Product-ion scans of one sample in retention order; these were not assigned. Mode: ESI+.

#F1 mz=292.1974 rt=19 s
{60.056, 2%} | {69.033, 3%} | {70.065, 2%} | {81.070, 3%} | {95.085, 4%} | {116.070, 2%} | {118.086, 68%} | {123.080, 2%} | {169.064, 2%} | {175.119, 34%} | {197.059, 4%} | {198.067, 3%} | {201.090, 7%} | {202.060, 4%} | {203.106, 3%} | {211.075, 4%} | {213.091, 5%} | {225.054, 2%} | {229.085, 24%} | {231.101, 4%} | {239.069, 7%} | {243.065, 3%} | {247.095, 2%} | {257.080, 100%} | {268.890, 8%} | {275.091, 33%}

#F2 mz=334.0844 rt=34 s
{74.060, 3%} | {86.096, 8%} | {158.973, 15%} | {176.984, 8%} | {187.144, 6%} | {215.138, 3%} | {224.035, 3%} | {252.030, 9%} | {257.081, 2%} | {270.042, 85%} | {271.043, 4%} | {288.052, 100%} | {289.053, 7%} | {293.057, 74%} | {294.061, 6%} | {311.068, 17%} | {334.082, 4%}

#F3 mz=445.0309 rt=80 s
{110.060, 18%} | {134.060, 41%} | {151.979, 13%} | {177.994, 5%} | {178.050, 3%} | {180.982, 6%} | {181.990, 10%} | {194.961, 20%} | {195.968, 5%} | {196.006, 5%} | {198.992, 3%} | {200.000, 3%} | {205.988, 17%} | {211.981, 2%} | {212.972, 2%} | {213.979, 9%} | {222.992, 13%} | {224.000, 100%} | {225.001, 3%} | {241.003, 12%} | {242.010, 19%} | {247.018, 3%} | {255.021, 9%} | {266.981, 5%} | {267.990, 12%} | {272.024, 18%} | {273.031, 29%} | {296.023, 33%} | {297.030, 55%} | {298.034, 5%} | {314.035, 12%} | {315.042, 28%} | {339.041, 13%} | {341.020, 9%} | {360.076, 10%} | {426.445, 3%}

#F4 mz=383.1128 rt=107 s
{57.070, 3%} | {71.012, 3%} | {81.069, 3%} | {97.065, 3%} | {118.065, 4%} | {130.065, 5%} | {134.096, 3%} | {139.073, 3%} | {151.072, 4%} | {180.038, 3%} | {183.881, 3%} | {190.086, 3%} | {228.195, 4%} | {247.021, 6%} | {249.065, 3%} | {259.021, 20%} | {283.020, 4%} | {289.031, 64%} | {290.034, 15%} | {291.028, 11%} | {301.031, 100%} | {302.035, 27%} | {303.027, 20%} | {305.781, 3%} | {319.007, 3%} | {319.039, 23%} | {320.047, 5%} | {323.117, 5%} | {326.164, 3%} | {336.961, 3%} | {337.053, 5%} | {351.112, 6%}

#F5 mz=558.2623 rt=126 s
{78.872, 5%} | {124.023, 5%} | {454.517, 6%} | {558.262, 100%}

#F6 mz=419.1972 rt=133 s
{70.101, 10%} | {149.024, 2%} | {161.054, 9%} | {193.081, 3%} | {205.080, 68%} | {237.106, 20%} | {249.106, 100%} | {250.109, 6%} | {419.198, 12%}

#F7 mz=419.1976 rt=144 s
{70.100, 3%} | {161.054, 7%} | {193.081, 3%} | {205.080, 51%} | {206.083, 2%} | {237.107, 12%} | {249.106, 100%} | {250.110, 6%} | {419.200, 11%}

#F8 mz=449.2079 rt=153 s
{139.884, 2%} | {151.866, 3%} | {161.054, 8%} | {173.055, 33%} | {198.095, 2%} | {205.080, 66%} | {217.080, 12%} | {231.065, 2%} | {237.107, 27%} | {248.080, 2%} | {249.107, 100%} | {250.109, 3%} | {355.143, 3%} | {387.171, 70%} | {388.173, 4%} | {419.197, 9%}

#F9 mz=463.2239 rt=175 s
{205.080, 22%} | {237.107, 12%} | {249.107, 100%} | {250.109, 5%} | {309.976, 4%} | {463.224, 14%}

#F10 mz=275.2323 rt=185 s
{71.049, 2%} | {86.060, 2%} | {97.065, 10%} | {109.101, 3%} | {151.039, 3%} | {151.072, 12%} | {165.088, 4%} | {177.127, 2%} | {195.099, 4%} | {195.137, 15%} | {212.164, 100%} | {213.167, 6%} | {217.049, 2%} | {229.084, 3%} | {235.059, 68%} | {257.080, 16%}

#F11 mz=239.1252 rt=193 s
{115.039, 2%} | {125.023, 5%} | {125.059, 3%} | {137.059, 2%} | {139.039, 4%} | {139.075, 3%} | {142.050, 4%} | {153.091, 10%} | {161.107, 2%} | {179.070, 4%} | {179.119, 3%} | {180.101, 4%} | {181.086, 7%} | {197.080, 6%} | {198.112, 100%} | {199.115, 6%} | {203.070, 3%} | {221.080, 33%} | {222.083, 2%} | {239.125, 65%}

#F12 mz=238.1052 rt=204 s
{137.059, 2%} | {153.090, 2%} | {163.074, 2%} | {164.106, 3%} | {191.070, 19%} | {192.073, 25%} | {193.048, 3%} | {193.075, 100%} | {194.078, 12%} | {197.080, 6%} | {198.112, 20%} | {219.065, 4%} | {219.091, 10%} | {221.080, 4%} | {238.104, 36%}

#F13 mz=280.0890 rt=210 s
{139.086, 4%} | {149.071, 3%} | {161.096, 3%} | {174.067, 3%} | {175.075, 7%} | {185.059, 3%} | {187.075, 9%} | {189.090, 9%} | {199.075, 5%} | {205.085, 2%} | {215.070, 15%} | {216.073, 4%} | {217.085, 100%} | {218.089, 25%} | {219.065, 3%} | {233.080, 23%} | {234.083, 6%} | {235.096, 9%} | {236.099, 2%} | {243.064, 29%} | {244.068, 8%} | {261.075, 77%} | {262.078, 22%} | {280.089, 22%}

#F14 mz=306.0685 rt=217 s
{102.091, 4%} | {113.059, 3%} | {165.065, 4%} | {187.075, 2%} | {191.070, 31%} | {192.073, 5%} | {203.034, 2%} | {213.054, 33%} | {214.058, 7%} | {215.070, 6%} | {217.050, 3%} | {217.085, 6%} | {219.065, 100%} | {220.068, 21%} | {221.044, 5%} | {231.064, 5%} | {233.073, 5%} | {235.060, 8%} | {243.065, 22%} | {244.068, 5%} | {245.044, 14%} | {246.049, 5%} | {259.060, 7%} | {261.075, 46%} | {262.079, 12%} | {263.054, 21%} | {264.058, 5%} | {269.044, 20%} | {270.047, 5%} | {274.998, 3%} | {276.995, 3%} | {287.054, 9%} | {288.057, 3%}

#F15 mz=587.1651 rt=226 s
{70.065, 2%} | {86.096, 3%} | {125.068, 3%} | {170.048, 22%} | {171.056, 100%} | {172.060, 3%} | {196.094, 3%} | {267.131, 5%} | {281.091, 9%} | {299.103, 39%} | {300.105, 3%} | {301.118, 19%} | {310.045, 3%} | {541.163, 2%} | {543.174, 3%} | {569.155, 3%} | {587.166, 32%}

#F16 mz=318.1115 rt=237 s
{229.074, 3%} | {236.057, 4%} | {254.069, 13%} | {272.080, 100%} | {273.083, 7%} | {277.085, 3%} | {290.090, 27%} | {295.096, 14%}

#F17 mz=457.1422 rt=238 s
{167.063, 100%} | {168.067, 5%} | {180.101, 3%} | {273.075, 2%} | {278.049, 15%} | {439.134, 5%} | {457.143, 44%}

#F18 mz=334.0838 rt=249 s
{81.069, 3%} | {93.070, 2%} | {95.084, 3%} | {99.043, 5%} | {123.080, 6%} | {148.039, 6%} | {158.974, 6%} | {176.984, 3%} | {194.044, 9%} | {252.031, 5%} | {255.065, 3%} | {257.078, 2%} | {259.096, 3%} | {270.042, 49%} | {271.043, 3%} | {272.091, 100%} | {273.075, 8%} | {274.079, 3%} | {288.052, 56%} | {289.053, 6%} | {293.058, 80%} | {294.060, 6%} | {300.086, 6%} | {311.068, 18%} | {334.083, 18%}

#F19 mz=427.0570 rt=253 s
{191.070, 3%} | {233.080, 10%} | {243.064, 4%} | {245.080, 6%} | {271.060, 3%} | {273.073, 3%} | {298.998, 3%} | {317.010, 32%} | {318.012, 3%} | {326.992, 6%} | {330.988, 5%} | {335.020, 11%} | {340.025, 3%} | {345.004, 100%} | {346.008, 12%} | {348.999, 7%} | {358.984, 11%} | {363.015, 85%} | {364.018, 10%} | {368.020, 62%} | {369.023, 8%} | {384.086, 11%} | {385.021, 3%} | {386.031, 22%} | {387.033, 3%} | {409.046, 10%} | {427.051, 3%}

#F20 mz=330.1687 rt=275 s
{67.054, 8%} | {81.070, 8%} | {86.096, 43%} | {91.054, 14%} | {95.049, 6%} | {105.070, 10%} | {107.085, 6%} | {109.101, 40%} | {110.104, 5%} | {119.085, 12%} | {123.044, 6%} | {123.117, 8%} | {126.055, 5%} | {131.085, 9%} | {132.080, 39%} | {133.101, 7%} | {138.055, 6%} | {141.054, 6%} | {145.101, 7%} | {147.117, 10%} | {159.117, 5%} | {161.132, 15%} | {166.086, 5%} | {170.044, 100%} | {180.065, 5%} | {188.070, 7%} | {189.102, 15%} | {189.163, 6%} | {199.107, 9%} | {217.097, 14%} | {245.092, 5%} | {256.180, 17%} | {284.164, 34%} | {302.176, 7%} | {311.200, 5%} | {312.159, 12%}

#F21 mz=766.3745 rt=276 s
{351.213, 2%} | {352.151, 25%} | {353.155, 4%} | {353.228, 2%} | {401.194, 5%} | {437.215, 100%} | {438.218, 14%} | {439.229, 3%}

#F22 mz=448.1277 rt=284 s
{203.179, 7%} | {278.982, 5%} | {294.075, 7%} | {295.079, 6%} | {297.220, 6%} | {298.052, 6%} | {299.057, 6%} | {300.068, 15%} | {301.071, 11%} | {326.046, 7%} | {327.049, 7%} | {328.063, 16%} | {329.066, 15%} | {336.003, 24%} | {337.082, 6%} | {338.084, 6%} | {344.058, 18%} | {345.016, 11%} | {345.061, 15%} | {350.054, 5%} | {358.037, 5%} | {359.038, 5%} | {374.056, 5%} | {383.087, 9%} | {384.089, 7%} | {388.208, 9%} | {392.065, 100%} | {393.068, 13%} | {393.277, 10%} | {411.287, 58%} | {412.291, 23%} | {429.073, 6%} | {429.298, 12%} | {430.076, 7%} | {430.302, 5%} | {448.132, 50%}

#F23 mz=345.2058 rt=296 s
{67.054, 17%} | {81.070, 34%} | {93.070, 23%} | {95.049, 52%} | {95.085, 27%} | {97.065, 25%} | {105.070, 28%} | {107.085, 31%} | {109.101, 24%} | {119.085, 25%} | {121.101, 37%} | {123.044, 68%} | {131.085, 16%} | {133.101, 15%} | {135.080, 14%} | {141.054, 47%} | {145.101, 79%} | {147.116, 90%} | {157.101, 20%} | {159.116, 48%} | {161.096, 13%} | {173.132, 16%} | {185.132, 18%} | {187.148, 52%} | {203.143, 20%} | {205.158, 21%} | {215.143, 14%} | {243.137, 17%} | {261.147, 15%} | {281.189, 19%} | {287.163, 37%} | {291.172, 19%} | {299.200, 14%} | {309.184, 43%} | {327.195, 100%} | {328.062, 49%}

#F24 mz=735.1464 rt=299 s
{231.047, 43%} | {242.080, 9%} | {259.042, 100%} | {260.045, 10%} | {270.075, 99%} | {271.083, 58%} | {272.089, 6%} | {274.052, 17%} | {276.068, 67%} | {277.071, 6%} | {282.075, 7%} | {285.021, 23%} | {285.073, 9%} | {298.051, 7%} | {302.047, 46%} | {315.031, 11%} | {320.057, 7%} | {323.054, 10%} | {326.047, 9%} | {341.066, 6%} | {342.041, 7%} | {370.037, 12%} | {381.052, 6%} | {398.086, 8%} | {427.058, 32%} | {428.063, 8%} | {445.068, 84%} | {446.073, 17%} | {591.114, 41%} | {592.118, 8%} | {596.099, 14%} | {598.113, 8%} | {609.068, 10%} | {624.093, 14%} | {627.079, 6%} | {642.104, 14%}

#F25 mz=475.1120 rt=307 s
{59.060, 4%} | {71.049, 4%} | {81.070, 4%} | {83.085, 2%} | {93.069, 2%} | {95.085, 3%} | {97.065, 2%} | {107.085, 2%} | {111.080, 3%} | {120.966, 4%} | {121.101, 3%} | {153.090, 2%} | {177.054, 7%} | {203.106, 4%} | {221.117, 5%} | {273.075, 2%} | {377.265, 2%} | {378.048, 3%} | {395.276, 3%} | {411.096, 100%} | {412.099, 14%} | {413.112, 2%} | {429.107, 59%} | {430.109, 9%} | {434.112, 2%} | {439.090, 13%} | {439.288, 3%} | {447.117, 8%} | {457.102, 41%} | {458.105, 5%} | {475.108, 50%}

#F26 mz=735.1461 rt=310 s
{184.073, 5%} | {231.047, 26%} | {259.042, 65%} | {260.045, 7%} | {270.075, 49%} | {271.083, 30%} | {272.090, 5%} | {273.074, 6%} | {274.053, 14%} | {276.068, 44%} | {282.075, 6%} | {285.021, 13%} | {285.074, 10%} | {298.051, 7%} | {302.047, 40%} | {314.046, 5%} | {315.030, 6%} | {320.057, 5%} | {323.054, 10%} | {326.047, 10%} | {342.041, 8%} | {370.037, 12%} | {381.053, 7%} | {398.085, 8%} | {427.058, 44%} | {428.063, 9%} | {445.068, 100%} | {446.073, 17%} | {591.114, 31%} | {592.119, 5%} | {596.098, 10%} | {597.101, 4%} | {598.113, 10%} | {609.070, 6%} | {624.092, 14%} | {642.104, 11%}

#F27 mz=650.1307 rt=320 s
{255.064, 5%} | {257.080, 18%} | {259.040, 2%} | {271.060, 2%} | {273.075, 11%} | {274.052, 2%} | {282.075, 3%} | {283.059, 24%} | {286.052, 4%} | {301.070, 8%} | {312.031, 3%} | {314.047, 32%} | {315.052, 4%} | {319.080, 2%} | {326.050, 4%} | {332.059, 3%} | {342.042, 52%} | {343.047, 5%} | {358.037, 4%} | {360.053, 100%} | {361.056, 9%} | {366.041, 9%} | {376.047, 9%} | {384.052, 4%} | {540.112, 3%} | {568.104, 10%} | {570.120, 10%} | {588.131, 5%} | {596.099, 36%} | {597.102, 7%} | {613.096, 3%} | {614.108, 23%} | {615.111, 4%} | {632.118, 25%} | {633.124, 4%} | {650.128, 6%}

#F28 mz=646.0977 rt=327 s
{127.039, 5%} | {273.075, 11%} | {336.003, 17%} | {345.016, 7%} | {374.055, 4%} | {392.065, 100%} | {393.068, 23%} | {423.069, 6%} | {448.128, 91%} | {449.131, 28%} | {505.023, 25%} | {507.091, 5%} | {512.117, 8%} | {519.030, 9%} | {535.069, 6%} | {538.097, 11%} | {551.131, 11%} | {554.050, 8%} | {566.089, 21%} | {567.082, 4%} | {569.075, 26%} | {570.081, 8%} | {580.086, 62%} | {581.091, 11%} | {584.099, 17%} | {595.116, 21%} | {596.058, 27%} | {597.066, 5%} | {598.041, 17%} | {610.077, 6%} | {611.084, 6%} | {613.065, 14%} | {614.070, 11%} | {628.087, 17%} | {629.092, 8%} | {646.097, 13%}

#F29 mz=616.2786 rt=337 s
{363.112, 3%} | {419.174, 100%} | {420.177, 11%} | {588.372, 2%}

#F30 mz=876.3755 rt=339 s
{67.054, 2%} | {81.070, 4%} | {95.085, 5%} | {109.101, 3%} | {280.263, 16%} | {298.273, 16%} | {316.284, 100%} | {317.287, 11%}

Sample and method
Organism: Alternaria
Acquired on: Q Exactive
Study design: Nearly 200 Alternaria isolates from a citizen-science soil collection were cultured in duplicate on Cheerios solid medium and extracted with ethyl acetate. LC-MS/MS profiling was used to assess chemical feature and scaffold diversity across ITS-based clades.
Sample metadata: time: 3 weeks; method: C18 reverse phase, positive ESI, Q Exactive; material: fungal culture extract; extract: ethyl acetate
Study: Chemical and Genetic Fungal Diversity
Accession: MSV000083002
